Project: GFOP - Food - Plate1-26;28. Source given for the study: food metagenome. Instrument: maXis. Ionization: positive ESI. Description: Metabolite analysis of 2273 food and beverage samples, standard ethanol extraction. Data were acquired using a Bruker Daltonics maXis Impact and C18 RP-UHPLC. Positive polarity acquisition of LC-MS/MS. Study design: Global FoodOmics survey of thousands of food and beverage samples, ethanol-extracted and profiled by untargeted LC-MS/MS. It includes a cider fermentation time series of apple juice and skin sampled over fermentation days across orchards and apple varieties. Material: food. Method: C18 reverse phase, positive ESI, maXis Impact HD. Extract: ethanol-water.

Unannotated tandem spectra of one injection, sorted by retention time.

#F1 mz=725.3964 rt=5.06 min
86.0951/9.5
101.0676/7.7
120.0773/9.3
129.0985/6.1
136.0724/31.7
183.1470/7.3
185.1615/28.4
212.0979/8.6
213.1555/24.7
217.1306/14.1
218.1322/7.0
226.1119/21.7
227.0981/7.6
229.1505/42.1
230.1546/9.0
245.1241/14.1
261.1199/6.5
281.1183/11.4
299.1321/9.0
312.1655/6.8
326.2008/100.0
327.2033/21.1
337.2162/12.1
340.1548/41.0
341.1601/10.4
342.1779/9.7
365.2120/19.2
376.2159/16.5
423.7167/6.5
425.2412/13.1
453.2362/21.4
454.2372/7.8
583.3135/5.9
609.3360/6.9
620.3292/9.5
714.8684/6.0

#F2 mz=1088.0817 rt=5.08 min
136.0726/9.9
169.1310/11.2
185.1617/6.7
197.1254/11.7
213.1563/15.5
229.1507/9.7
234.1402/7.2
296.1935/19.3
308.1920/9.5
326.2023/76.5
327.2063/11.7
340.1555/12.5
376.2174/9.6
395.2593/8.1
409.2387/6.7
453.2380/12.0
537.2966/8.1
583.3170/9.9
620.3331/14.4
621.3374/6.7
638.3409/21.7
639.3454/8.2
714.8701/100.0
715.3705/76.1
715.8732/39.2
716.3726/15.5
834.4673/7.0
846.4287/11.3
933.5268/8.6
941.1720/7.4
941.5037/6.7
944.4932/16.9
944.9948/17.8
945.5004/8.9
1032.5952/14.0
1033.5999/7.6

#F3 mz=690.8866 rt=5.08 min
86.0958/6.9
129.0995/7.1
136.0731/100.0
137.0771/12.2
193.0952/7.1
221.0881/8.3
249.1557/58.6
250.1589/12.5
277.1507/28.0
288.1971/5.9
334.1716/28.6
335.1729/5.7
371.1860/6.4
401.2819/5.6
469.2343/7.1
514.3636/6.7
642.4180/8.3
690.8860/5.5

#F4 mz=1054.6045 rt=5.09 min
136.0726/61.5
157.1306/18.5
181.0937/23.4
183.1473/19.8
197.1248/19.8
199.1754/21.6
217.1286/16.2
227.0980/19.0
227.1723/31.9
244.0897/17.7
245.1255/20.3
258.1048/22.7
292.1229/63.3
326.1569/17.0
340.1567/19.7
390.2319/28.1
405.2041/19.7
407.2595/16.6
421.1663/36.9
428.2060/27.4
441.2994/30.2
518.2908/33.2
519.2827/16.9
534.2428/27.0
583.3185/16.6
619.3313/21.6
630.3136/16.7
638.3114/21.8
647.3295/75.5
648.3275/22.6
733.3812/20.1
907.4749/17.3
928.4938/18.7
956.5365/18.3
1052.5385/26.3
1054.6055/100.0

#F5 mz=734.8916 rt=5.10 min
70.0651/10.1
72.0795/11.9
86.0945/11.0
120.0791/13.6
129.0989/9.7
136.0710/15.0
166.0834/23.1
173.1255/8.8
199.1022/43.0
213.1553/6.7
217.1317/24.3
227.0985/100.0
228.0974/16.1
245.1253/11.6
253.1588/11.8
265.1514/30.0
298.1708/13.3
326.1669/46.8
327.1685/8.0
367.7162/11.6
416.2432/14.8
416.7463/7.9
471.2165/11.3
473.2250/7.4
489.7761/7.3
491.2411/50.2
492.2447/17.0
602.8201/8.6
603.3229/9.5
635.3907/8.9
636.3922/7.0
638.3058/6.6
652.8599/7.3
662.3774/8.7
663.3881/19.7
706.4210/9.2

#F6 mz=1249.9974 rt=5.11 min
227.0974/4.2
245.1090/100.0
246.1118/10.4
342.1759/7.4
355.1543/7.5
373.1671/6.3
455.2574/12.8
456.2620/4.0
472.2854/6.6
475.2151/6.0
486.2596/4.7
555.3203/5.0
583.3146/51.4
584.3180/15.4
638.3423/7.3
682.3803/4.5
827.4163/26.7
828.4192/12.0
944.4935/5.4
944.9940/5.7
945.4986/4.3
1032.5911/11.7
1033.5959/5.7

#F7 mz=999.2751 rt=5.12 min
120.0797/22.9
129.0998/21.4
136.0731/31.0
166.0508/37.3
169.1286/26.2
197.1251/46.3
199.1057/20.0
201.1228/22.9
213.1562/28.7
226.1142/22.0
227.0983/25.5
245.1245/22.5
263.1344/32.5
265.1167/44.8
296.1935/51.0
300.1863/19.3
308.1950/19.3
326.1662/40.6
340.1583/37.1
342.1762/25.5
395.2601/28.0
409.2386/25.1
453.2419/31.2
455.2539/47.1
491.2080/77.6
492.2122/23.4
537.2894/21.5
583.3140/100.0
584.3186/36.1
620.3336/26.2
638.3391/66.1
639.3395/20.3
909.4775/19.4
933.5230/25.0
944.4932/20.0
944.9948/27.8

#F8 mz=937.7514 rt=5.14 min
86.0948/56.6
120.0777/76.7
129.1003/36.2
136.0728/100.0
169.1297/67.1
183.1476/32.1
197.1245/75.0
211.1402/41.4
216.1288/51.5
227.0991/65.4
231.1658/84.2
245.1091/66.6
258.1035/35.2
292.1244/55.4
310.2070/34.4
315.1984/54.9
326.1663/34.4
340.1572/34.4
342.1743/45.9
421.1642/46.2
428.2808/70.5
441.2993/37.3
455.2594/38.2
475.2147/65.1
574.3542/43.8
574.8565/34.8
583.3167/96.0
584.3154/38.4
638.3456/39.6
815.4417/61.8
815.7729/46.0
816.1069/51.5
864.7981/45.6
865.1325/39.8
902.4893/39.7
902.8233/33.3

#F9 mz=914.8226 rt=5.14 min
150.0555/14.0
197.1252/12.2
199.1035/19.0
226.1145/20.8
227.0987/71.2
249.1226/23.4
296.1919/16.5
298.1708/10.3
326.1660/50.3
340.1559/39.2
342.1754/20.9
425.2453/15.6
453.2370/51.5
454.2377/13.4
455.2561/33.6
472.2849/16.2
475.2148/100.0
476.2171/23.8
522.2587/10.4
537.2924/12.3
540.2684/15.6
545.7887/11.7
555.3194/12.6
583.3149/89.2
584.3174/33.5
635.3411/24.2
636.3376/17.9
638.3396/33.5
639.3458/11.5
653.3516/78.7
654.3560/27.9
682.3796/10.3
809.4055/19.1
834.4578/13.7
908.4733/17.1
909.4742/10.8

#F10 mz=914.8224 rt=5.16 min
197.1247/15.6
199.1041/21.3
226.1148/24.5
227.0987/79.2
249.1224/27.8
296.1907/19.3
298.1718/11.5
326.1661/54.0
340.1558/40.0
342.1741/26.8
395.2583/13.5
425.2445/18.8
453.2392/59.3
454.2386/15.0
455.2545/34.7
472.2824/13.9
475.2138/100.0
476.2165/30.6
522.2636/11.8
537.2943/14.0
540.2697/16.7
545.7897/14.3
555.3178/11.8
583.3140/97.4
584.3177/34.2
620.3255/11.7
635.3412/26.4
636.3290/15.2
638.3401/40.2
639.3406/11.6
653.3515/95.6
654.3541/34.8
682.3779/13.4
809.4064/18.0
834.4582/12.9
908.4724/20.7

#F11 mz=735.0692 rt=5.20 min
70.0654/18.2
120.0784/40.0
150.0557/51.4
169.0928/15.7
197.1248/16.2
199.1046/24.7
211.1422/29.8
217.1292/40.9
219.1445/29.2
227.0991/68.6
245.0719/23.8
245.1234/29.2
247.1377/29.2
249.1223/31.2
326.1638/24.4
342.1754/43.8
343.1816/15.0
358.2021/15.3
376.2126/17.8
409.2394/14.2
424.7395/20.5
427.2640/17.4
454.2436/18.2
455.2547/44.2
472.2820/21.3
475.2135/27.9
486.2652/21.0
523.8099/17.5
524.3088/16.3
537.3024/17.1
555.3231/17.5
576.3080/15.5
583.3174/100.0
584.3157/48.1
638.3405/16.0
733.4186/17.0

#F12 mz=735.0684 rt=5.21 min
120.0780/56.7
126.0530/14.8
150.0551/33.1
169.1304/20.3
183.1457/26.1
195.1098/18.7
197.1232/31.6
199.1044/33.4
211.1416/24.1
217.1287/45.5
219.1437/58.3
227.0985/86.4
228.1030/17.1
245.1244/31.1
247.1393/58.6
249.1210/36.0
308.1931/22.1
326.1652/37.0
342.1752/28.0
358.2032/17.7
409.2368/14.7
415.7341/15.6
427.2635/20.5
454.2501/19.5
454.7495/20.8
455.2557/44.5
472.2877/28.3
475.2126/42.0
486.2643/16.6
523.8074/21.4
582.3250/15.6
583.3141/100.0
584.3226/42.3
611.8258/17.8
638.3392/21.2
733.4144/17.3

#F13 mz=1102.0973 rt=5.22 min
199.1043/6.8
227.0984/40.5
228.1020/4.0
249.1227/8.4
298.1707/4.1
326.1660/37.4
327.1685/5.5
342.1756/9.5
355.1561/4.7
455.2582/12.2
472.2846/7.5
475.2151/100.0
476.2163/21.8
477.2155/7.1
555.3244/4.4
583.3136/39.8
584.3160/13.1
603.2700/9.4
638.3446/5.1
751.4210/12.2
752.4247/4.1
809.4107/5.0
908.4772/6.8
1046.6090/9.1
1047.6074/6.6
1057.5204/35.2
1058.5302/18.8
1059.5316/10.6

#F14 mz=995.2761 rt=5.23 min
136.0729/18.2
150.0552/15.0
169.1304/14.0
185.1610/17.6
197.1249/21.4
199.1037/18.3
213.1559/33.2
227.0986/63.7
249.1226/26.4
296.1917/27.6
308.1917/17.0
326.1660/45.5
340.1555/16.3
342.1754/26.6
376.2177/14.9
391.2261/14.3
395.2576/16.0
409.2371/18.0
453.2372/15.2
455.2575/36.7
472.2839/16.5
475.2148/95.9
476.2166/24.2
537.2946/21.8
555.3199/16.1
583.3145/100.0
584.3176/33.6
620.3315/19.5
638.3401/46.6
639.3447/15.9
809.4081/20.3
908.4744/23.3
933.5271/13.4
944.4923/26.0
944.9936/30.0
945.4949/16.3

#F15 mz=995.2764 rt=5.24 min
136.0734/19.4
169.1307/13.5
185.1617/17.5
197.1251/20.4
199.1040/17.2
213.1560/31.5
227.0983/67.0
245.1237/11.5
249.1216/23.1
296.1912/27.5
298.1724/11.9
308.1912/16.2
326.1658/42.8
340.1554/17.2
342.1759/28.2
376.2168/16.1
391.2272/13.4
395.2581/13.7
409.2373/19.4
453.2379/13.7
455.2579/31.6
472.2837/15.0
475.2142/95.3
476.2184/23.2
537.2930/20.1
555.3211/12.4
583.3151/100.0
584.3164/32.1
620.3310/18.9
638.3405/39.7
639.3425/12.9
809.4078/16.0
908.4732/21.6
944.4921/24.9
944.9954/26.5
945.4944/15.1

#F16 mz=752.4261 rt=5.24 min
70.0654/8.9
86.0951/38.2
118.0845/8.1
120.0784/29.9
136.0729/18.6
169.1314/15.0
181.0944/5.6
183.1457/15.1
197.1241/6.9
211.1404/14.2
227.1706/7.1
231.1662/67.4
232.1686/10.0
233.1607/65.8
234.1643/10.6
249.1549/13.0
258.1046/16.4
261.1548/100.0
262.1576/15.9
277.1503/9.3
292.1250/23.2
324.2239/6.2
374.2379/45.9
375.2404/12.2
405.2083/15.1
421.1655/19.7
441.2998/8.5
509.3043/8.2
534.2498/10.9
537.2982/11.5
654.3578/6.1
665.3562/11.1
666.3550/6.3
683.3866/6.5
711.3835/16.4
712.3864/7.1

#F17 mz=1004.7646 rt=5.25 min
86.0952/17.1
120.0771/15.8
136.0735/71.2
169.1304/19.0
185.1616/86.3
213.1561/100.0
214.1576/15.0
217.1290/41.2
226.1149/23.0
227.0980/42.6
245.1229/23.0
261.1181/14.1
296.1912/18.8
308.1921/19.5
326.1659/24.0
340.1562/42.5
376.2165/32.5
377.2196/14.2
409.2392/16.0
453.2390/28.6
475.2145/56.0
537.2963/14.9
540.2575/16.7
583.3111/29.0
620.3309/18.9
638.3453/25.6
700.3435/14.1
709.6899/18.5
710.0265/24.4
756.8911/14.1
757.3903/14.9
860.7656/17.3
944.4948/20.4
944.9905/26.4
945.4963/20.9
1004.7669/17.4

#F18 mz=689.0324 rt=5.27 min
86.0957/7.9
127.0856/7.3
136.0734/28.3
142.0837/15.5
157.0944/4.2
169.0937/5.0
175.1154/4.4
187.1047/100.0
188.1071/10.5
215.0994/13.2
243.1307/4.2
258.1070/5.6
271.1725/7.0
288.1996/9.8
359.6923/9.0
371.1846/5.9
401.2802/14.0
402.2014/7.0
402.2822/4.7
469.7332/15.6
470.2354/15.4
483.7323/7.3
484.2332/7.0
514.3615/14.7
515.3674/4.2
540.2689/4.9
604.7908/6.9
605.2908/7.0
617.3334/15.5
617.6677/19.6
617.9996/11.8
618.3395/6.1
625.3929/4.5
642.4192/24.4
643.4249/7.5

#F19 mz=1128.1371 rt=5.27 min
120.0784/8.0
136.0731/6.9
211.1400/11.7
231.1666/9.0
233.1611/20.7
258.1043/10.5
261.1553/64.3
262.1577/8.6
277.1483/7.4
292.1233/13.9
374.2375/55.1
375.2407/11.1
405.2066/17.3
421.1662/18.6
441.3004/34.6
442.3042/8.4
509.3039/10.8
534.2486/11.2
537.2988/16.0
665.3547/20.1
666.3571/9.2
681.3126/8.2
766.4007/8.2
794.3960/55.9
795.3982/23.8
898.5366/7.1
990.5140/8.2
1012.5544/11.2
1013.0600/9.9
1013.5595/7.0
1069.0964/8.0
1069.5961/10.5
1094.6520/11.1
1103.5945/11.9
1104.5990/7.6
1128.1373/100.0

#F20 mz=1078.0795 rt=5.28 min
120.0784/7.8
136.0734/10.6
197.1251/10.7
213.1564/7.8
226.1142/13.5
234.1406/8.3
296.1925/10.6
312.1617/7.0
340.1557/31.7
365.2122/7.9
376.2160/9.6
425.2425/9.3
453.2375/20.9
583.3135/12.1
609.3277/8.0
620.3373/16.4
638.3411/19.6
706.3932/8.3
714.8698/100.0
715.3721/72.5
715.8713/35.2
716.3721/17.3
736.8890/8.3
834.4608/10.8
846.4233/14.0
864.4454/8.1
924.4943/21.9
924.9952/22.0
925.4940/15.1
933.5224/16.9
934.5316/7.8
984.5419/12.7
985.5420/7.1
1032.5933/30.2
1033.5931/19.0
1034.6017/7.7

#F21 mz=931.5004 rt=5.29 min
86.0949/39.7
120.0785/45.0
136.0732/60.4
143.1150/68.2
169.1299/47.7
171.1097/38.2
183.1465/30.7
197.1250/44.2
211.1403/34.5
231.1668/100.0
233.1249/50.2
258.1042/27.5
261.1186/39.0
292.1241/39.0
421.1665/24.5
441.3014/37.5
613.7914/32.7
615.8613/24.8
649.3109/71.9
649.8151/54.6
650.3174/23.5
722.8480/54.5
723.3440/43.1
731.4449/26.9
734.3615/32.4
734.8641/28.9
779.3867/43.5
779.8861/45.8
807.8962/31.6
808.4001/32.9
835.9253/37.7
836.4247/34.2
864.4384/25.9
864.9370/29.1
920.9780/25.1
921.5046/35.1

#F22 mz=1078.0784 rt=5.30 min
120.0793/19.0
136.0733/20.7
169.1312/17.9
197.1250/20.6
213.1547/19.3
226.1130/21.8
234.1389/18.5
296.1903/16.3
337.2188/13.9
340.1561/56.3
365.2098/17.8
376.2166/16.9
453.2379/35.2
455.2542/14.5
583.3140/23.1
609.3280/14.7
620.3325/29.2
638.3424/32.5
705.8918/54.8
706.3923/56.7
706.8920/30.9
714.8691/100.0
715.3695/77.7
715.8698/33.3
716.3716/16.1
834.4595/16.1
846.4293/15.0
924.4912/32.9
924.9916/29.7
925.4977/17.0
933.5259/21.6
934.5244/14.9
984.5369/20.8
1032.5901/42.7
1033.5973/36.1
1034.6008/13.3

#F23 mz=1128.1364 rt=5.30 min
86.0945/12.2
120.0794/28.1
136.0720/28.5
197.1252/16.3
211.1398/13.3
231.1661/18.7
233.1618/25.2
258.1042/14.3
261.1551/72.1
262.1555/15.2
277.1526/12.4
292.1238/23.5
296.1956/13.6
324.2215/18.4
326.1626/13.7
374.2381/68.0
375.2407/13.6
405.2012/12.8
421.1653/21.5
441.3045/36.3
454.2216/15.4
455.2549/14.6
475.2138/16.1
509.3043/14.1
537.2965/19.9
583.3162/18.0
638.3468/15.0
647.3329/23.7
665.3580/14.3
794.3964/56.9
795.3971/22.5
1013.5470/12.3
1032.6049/16.9
1034.5980/16.8
1094.6627/15.2
1128.1327/100.0

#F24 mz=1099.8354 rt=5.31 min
120.0786/26.2
169.1301/15.1
197.1258/27.4
201.1186/30.1
217.1313/15.1
226.1138/28.9
245.1244/15.5
296.1895/25.9
300.1859/60.3
340.1551/56.3
342.1719/15.2
365.2128/14.2
395.2619/18.0
453.2370/29.3
455.2607/16.4
463.2448/25.0
583.3115/23.0
609.3218/17.0
638.3417/34.2
639.3431/14.4
705.8928/77.6
706.3925/100.0
706.8954/44.2
707.3657/18.0
714.8698/84.3
715.3682/70.3
715.8688/50.0
834.4551/15.4
846.4243/21.1
933.5200/29.0
934.5245/16.3
968.0167/14.9
968.5083/26.0
969.0184/20.0
1032.5951/40.0
1033.5959/35.6

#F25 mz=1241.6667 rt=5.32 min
245.1089/100.0
246.1126/13.8
421.1649/13.4
441.3010/25.5
453.2389/13.7
455.2557/15.5
583.3154/58.7
584.3196/20.8
638.3407/15.9
649.3097/20.2
649.8161/15.9
722.8458/12.9
730.9395/23.2
731.4409/24.6
734.3632/17.9
734.8651/17.2
807.8929/16.5
808.3999/17.4
808.8992/12.2
827.4166/40.8
828.4207/17.0
864.4338/26.6
864.9413/22.1
865.4394/19.1
920.9801/21.5
921.4805/23.2
921.9832/15.0
941.0056/12.1
1032.5924/17.5
1094.6508/14.8
1131.0588/21.7
1131.5612/26.8
1132.0630/19.8
1151.6786/27.1
1152.6802/19.1
1241.6683/22.1

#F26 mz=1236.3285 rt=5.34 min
245.1094/100.0
246.1108/9.2
308.1922/5.5
340.1568/14.4
342.1747/8.1
355.1581/7.4
373.1667/8.1
395.2579/6.5
409.2386/6.1
441.2992/7.0
453.2379/9.5
455.2589/14.6
472.2856/5.1
537.2953/7.4
555.3209/7.2
583.3154/59.1
584.3184/20.5
585.3229/5.6
620.3359/11.7
638.3380/17.4
639.3469/5.1
682.3799/6.5
730.9418/6.3
827.4193/38.8
828.4235/19.3
829.4208/6.2
864.4409/7.5
924.4922/6.0
924.9938/8.7
925.4987/6.4
926.4871/6.0
933.5269/7.3
984.5420/7.1
1032.5939/20.3
1033.5972/11.3
1151.6750/6.4

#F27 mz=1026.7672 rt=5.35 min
86.0953/27.4
104.0520/15.9
120.0788/100.0
136.0735/50.1
169.1294/27.4
183.1456/20.3
197.1245/24.3
211.1417/30.0
217.0772/24.3
226.1151/22.6
231.1655/34.0
258.1043/18.2
278.1459/28.7
292.1258/20.7
296.1563/25.8
310.2078/14.4
323.1693/13.6
354.2085/14.0
367.2275/18.9
377.2105/19.3
395.2227/30.9
421.1651/19.2
441.3013/22.7
526.2625/21.7
615.8629/19.1
672.3094/13.8
673.3269/15.7
730.9401/20.0
731.4431/14.8
732.9158/16.3
809.3678/14.5
922.4484/21.3
942.4736/17.3
942.8112/30.2
943.1504/24.3
943.4808/16.1

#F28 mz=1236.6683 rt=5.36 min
169.1307/7.8
226.1153/9.7
227.0991/21.8
245.1087/100.0
246.1146/11.8
308.1927/9.9
326.1667/17.8
340.1577/20.3
342.1758/15.7
355.1579/8.2
395.2601/9.0
409.2358/14.5
453.2388/10.9
455.2559/19.8
472.2854/13.0
475.2176/50.2
476.2119/8.0
583.3148/80.6
584.3169/23.4
585.3219/8.6
620.3314/10.7
638.3411/34.1
682.3785/9.6
731.4416/7.8
818.4111/13.5
818.9180/12.4
827.4199/39.8
828.4207/18.2
864.4407/7.6
924.4815/9.2
933.5270/12.4
984.5437/9.2
1032.5992/30.8
1033.5952/16.4
1057.5280/19.9
1058.5073/9.8

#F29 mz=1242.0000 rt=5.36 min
136.0736/10.3
227.0992/37.2
245.1097/24.2
296.1929/8.9
326.1646/34.3
340.1550/18.9
342.1748/10.5
395.2584/7.8
409.2349/12.0
455.2568/18.1
475.2148/100.0
476.2179/26.5
477.2144/11.7
537.2942/13.2
583.3138/75.5
584.3204/26.9
603.2720/10.9
620.3381/8.2
638.3407/37.2
639.3422/9.2
731.4440/8.2
772.3906/10.2
809.4131/10.0
818.4186/17.7
818.9171/16.9
827.4180/10.5
933.5299/9.0
1032.5958/26.6
1033.5942/13.9
1057.5205/38.4
1058.5256/22.3
1059.5244/13.1
1137.5851/8.0
1151.6802/9.0
1183.5972/10.8
1184.6018/11.6

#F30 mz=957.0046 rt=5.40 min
120.0796/22.5
136.0731/16.0
187.1407/25.5
197.1251/21.8
199.1028/20.0
217.1298/19.2
226.1136/34.2
227.0993/66.6
235.1388/17.7
245.1240/26.3
249.1226/33.7
263.1353/16.2
296.1899/23.0
326.1652/41.8
340.1563/73.7
342.1751/26.9
365.2130/27.1
453.2375/27.6
455.2561/32.5
472.2838/16.3
475.2151/93.8
476.2168/18.0
537.2950/19.0
583.3156/100.0
584.3160/35.7
609.3306/16.5
638.3428/37.6
809.4059/22.4
811.4092/17.3
834.4611/15.7
867.9549/27.9
868.4520/19.8
871.4551/19.7
908.4741/24.2
933.5254/27.6
934.5251/17.5

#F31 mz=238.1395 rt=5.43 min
109.0624/7.4
119.0828/5.0
121.0862/4.8
135.1035/4.6
136.1104/25.4
137.0958/4.2
148.0735/18.8
178.1192/100.0
179.1215/9.8
238.1386/10.4

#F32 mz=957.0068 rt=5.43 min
86.0951/20.2
120.0793/43.5
136.0747/22.4
150.0559/29.6
169.1296/31.0
187.1407/33.8
197.1270/27.8
199.1032/32.7
217.1286/31.1
226.1156/40.4
227.0996/62.9
245.1239/28.1
249.1208/24.6
263.1371/25.3
296.1919/22.8
326.1663/72.2
340.1546/90.9
342.1765/30.5
365.2139/28.0
409.2365/21.7
453.2424/29.5
455.2555/36.9
472.2830/22.3
475.2142/86.9
537.2971/25.1
583.3128/100.0
584.3182/37.5
609.3239/21.0
638.3375/49.0
809.4103/23.2
834.4575/21.2
867.9470/23.1
868.4424/26.7
871.4551/23.9
908.4711/33.8
933.5225/28.8

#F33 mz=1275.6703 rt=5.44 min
199.1042/6.7
227.0980/33.3
245.1239/6.2
249.1232/8.9
308.1915/8.7
326.1659/31.7
340.1559/13.5
342.1766/9.8
365.2107/6.3
395.2604/8.7
409.2385/12.0
453.2378/7.9
455.2567/18.3
475.2148/100.0
476.2181/24.1
477.2163/6.3
537.2933/8.2
583.3160/62.8
584.3161/24.6
603.2700/10.2
620.3264/6.2
638.3414/25.5
639.3439/11.2
682.3834/7.1
735.3626/7.7
864.4424/6.6
867.9527/10.7
868.4480/9.9
871.4558/9.7
908.4736/8.3
933.5193/6.6
1032.5947/24.2
1033.5963/11.6
1057.5237/38.1
1058.5273/22.6
1059.5317/7.2

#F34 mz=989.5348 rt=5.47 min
136.0738/18.3
150.0556/21.1
197.1248/19.5
199.1041/25.6
213.1556/28.3
217.1312/19.4
226.1136/25.5
227.0984/68.6
245.1243/17.4
249.1217/25.3
296.1928/22.0
326.1662/48.1
337.2178/17.5
340.1562/66.0
341.1581/18.8
342.1756/23.4
365.2129/26.2
376.2179/20.2
453.2390/45.3
454.2393/16.3
455.2567/33.5
472.2845/17.4
475.2143/100.0
476.2187/24.7
537.2949/17.1
583.3146/82.2
584.3173/39.2
609.3285/24.1
620.3306/21.1
638.3431/34.5
639.3439/17.1
908.4742/21.0
924.9897/16.5
933.5250/22.6
984.5389/20.3
985.5444/15.9

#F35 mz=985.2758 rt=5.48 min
136.0729/14.1
150.0556/17.2
197.1257/19.4
199.1041/20.5
213.1563/21.4
226.1151/20.9
227.0988/77.1
245.1244/14.5
249.1228/27.4
296.1917/16.8
326.1656/45.6
337.2171/15.7
340.1560/58.8
342.1749/29.5
365.2122/19.5
376.2195/15.4
453.2367/39.9
455.2556/30.3
472.2832/14.1
475.2145/93.0
476.2192/26.3
537.2909/15.8
583.3156/100.0
584.3195/34.7
609.3289/17.3
620.3332/26.4
638.3384/39.6
639.3426/14.5
809.4062/19.5
834.4564/15.4
864.4443/13.9
908.4725/20.3
924.4929/23.7
924.9944/25.5
925.4923/14.7
933.5236/23.7

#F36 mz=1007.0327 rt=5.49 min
136.0727/12.9
150.0547/13.6
197.1241/14.7
199.1042/24.0
201.1188/34.4
226.1142/19.7
227.0983/65.8
245.1245/12.1
249.1238/30.8
296.1920/20.1
300.1871/55.8
301.1899/12.6
326.1656/44.3
340.1559/51.6
342.1765/23.5
365.2135/15.8
409.2378/14.4
425.2462/14.0
453.2387/30.2
455.2569/37.1
463.2474/22.4
475.2149/100.0
476.2188/27.8
537.2938/17.8
583.3157/82.2
584.3150/29.6
609.3270/15.4
638.3417/37.9
707.3663/14.5
809.4048/18.7
834.4538/14.0
908.4693/19.5
909.4722/12.4
933.5221/19.7
968.0048/16.4
968.5106/22.8

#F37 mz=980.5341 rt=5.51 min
86.0957/18.5
120.0785/22.7
136.0741/25.0
197.1258/21.8
199.1045/28.4
213.1566/24.0
226.1142/29.0
227.0982/76.7
231.1666/23.3
296.1918/17.9
326.1660/69.0
340.1551/62.3
342.1785/26.9
365.2100/29.5
376.2188/29.1
409.2336/18.4
425.2510/21.9
453.2386/45.0
455.2578/36.1
457.2595/93.5
458.2620/33.3
475.2117/37.4
537.2897/21.0
583.3141/100.0
584.3188/33.7
610.3314/17.8
620.3312/38.9
638.3403/49.1
639.3494/19.2
809.4078/31.2
810.4135/21.9
834.4602/18.6
908.4741/30.2
924.4963/26.1
924.9927/29.5
933.5225/20.2

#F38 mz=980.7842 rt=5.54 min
70.0651/18.0
86.0949/24.4
120.0796/29.9
136.0728/24.1
169.1308/27.7
197.1253/21.1
199.1037/25.9
211.1425/23.4
213.1557/21.4
217.1292/18.0
226.1148/22.4
227.0992/88.7
231.1680/31.1
245.1226/19.8
296.1914/25.3
308.1926/20.9
326.1651/57.1
340.1564/57.5
342.1781/33.7
453.2298/29.5
455.2595/36.4
457.2582/100.0
458.2625/18.5
472.2866/18.0
486.2591/20.1
537.2927/19.9
583.3148/81.8
584.3215/42.0
609.3314/17.9
610.3275/17.7
620.3316/22.6
638.3388/36.1
809.4134/19.2
908.4794/22.1
924.4901/17.6
933.5260/25.1

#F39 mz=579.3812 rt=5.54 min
115.0725/4.9
129.0997/6.4
161.1306/18.2
255.2073/21.8
256.2079/5.5
273.2165/100.0
274.2202/20.1
417.3333/15.5
418.3324/5.9
579.3776/8.4

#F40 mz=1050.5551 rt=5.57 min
70.0647/9.3
86.0947/11.4
101.0694/8.1
120.0774/35.8
129.0998/9.8
136.0731/22.6
169.1310/18.7
181.0969/10.7
183.1463/11.2
187.1412/100.0
188.1435/9.2
197.1243/11.1
211.1413/12.2
215.1350/29.3
226.1122/12.0
231.1652/18.5
258.1049/8.8
278.1457/14.6
292.1251/15.2
296.1536/11.2
323.1644/7.6
324.2213/7.6
367.2302/14.9
395.2227/16.9
421.1641/8.0
441.3004/15.2
526.2634/10.9
615.8638/10.6
673.3297/7.0
676.8746/7.6
730.9390/11.4
731.4447/12.6
732.9118/7.7
942.8152/9.0
1014.1876/9.2
1014.5246/9.2
